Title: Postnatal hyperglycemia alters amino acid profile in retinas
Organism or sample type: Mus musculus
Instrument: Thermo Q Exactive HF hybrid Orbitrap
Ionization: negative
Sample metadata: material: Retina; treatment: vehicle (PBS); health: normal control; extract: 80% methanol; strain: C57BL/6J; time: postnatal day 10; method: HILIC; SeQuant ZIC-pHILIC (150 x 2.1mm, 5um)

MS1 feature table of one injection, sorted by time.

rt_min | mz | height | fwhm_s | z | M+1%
25.49 | 179.9284 | 4.2e4 | 21 | - | -
25.49 | 254.8621 | 3.6e4 | 24 | - | -
25.49 | 636.6864 | 3.3e4 | 27 | - | -
25.49 | 362.8596 | 3.0e4 | 17 | - | -
25.49 | 574.6860 | 2.5e4 | 16 | 1 | 55
25.49 | 202.9005 | 2.1e4 | 17 | - | -
25.49 | 514.6829 | 2.0e4 | 26 | - | -
25.49 | 676.6404 | 1.9e4 | 23 | - | -
25.49 | 526.7058 | 1.5e4 | 13 | - | -
25.49 | 505.7292 | 1.5e4 | 21 | - | -
25.49 | 524.7069 | 1.4e4 | 24 | - | -
25.49 | 134.9243 | 1.3e4 | 21 | - | -
25.49 | 98.9473 | 1.2e4 | 17 | - | -
25.51 | 240.8566 | 4.8e4 | 23 | - | -
25.51 | 242.8943 | 4.3e4 | 21 | - | -
25.51 | 382.8435 | 2.5e4 | 59 | - | -
25.51 | 322.8411 | 2.1e4 | 41 | - | -
25.51 | 100.9634 | 1.7e4 | 31 | - | -
25.51 | 625.6623 | 1.5e4 | 8 | - | -
25.51 | 134.9689 | 1.4e4 | 23 | - | -
25.51 | 190.8813 | 1.2e4 | 17 | - | -
25.53 | 194.9484 | 2.0e4 | 50 | - | -
25.53 | 196.9249 | 1.4e4 | 38 | - | -
25.53 | 600.7283 | 1.3e4 | 27 | - | -
25.55 | 140.0038 | 4.6e4 | 17 | - | -
25.55 | 159.9642 | 3.5e4 | 28 | - | -
25.55 | 96.0012 | 2.6e4 | 12 | - | -
25.55 | 432.7371 | 2.5e4 | 19 | - | -
25.55 | 638.6846 | 1.8e4 | 21 | - | -
25.55 | 614.6400 | 1.8e4 | 14 | - | -
25.55 | 221.8897 | 1.4e4 | 42 | - | -
25.55 | 72.9796 | 1.3e4 | 23 | - | -
25.55 | 190.8908 | 1.2e4 | 26 | - | -
25.58 | 115.9743 | 3.4e4 | 28 | - | -
25.58 | 198.9554 | 2.9e4 | 20 | - | -
25.58 | 94.9959 | 2.2e4 | 30 | - | -
25.58 | 194.9358 | 1.3e4 | 42 | - | -
25.58 | 156.9383 | 1.3e4 | 39 | - | -
25.58 | 155.9176 | 1.3e4 | 20 | - | -
25.58 | 486.7513 | 1.3e4 | 23 | - | -
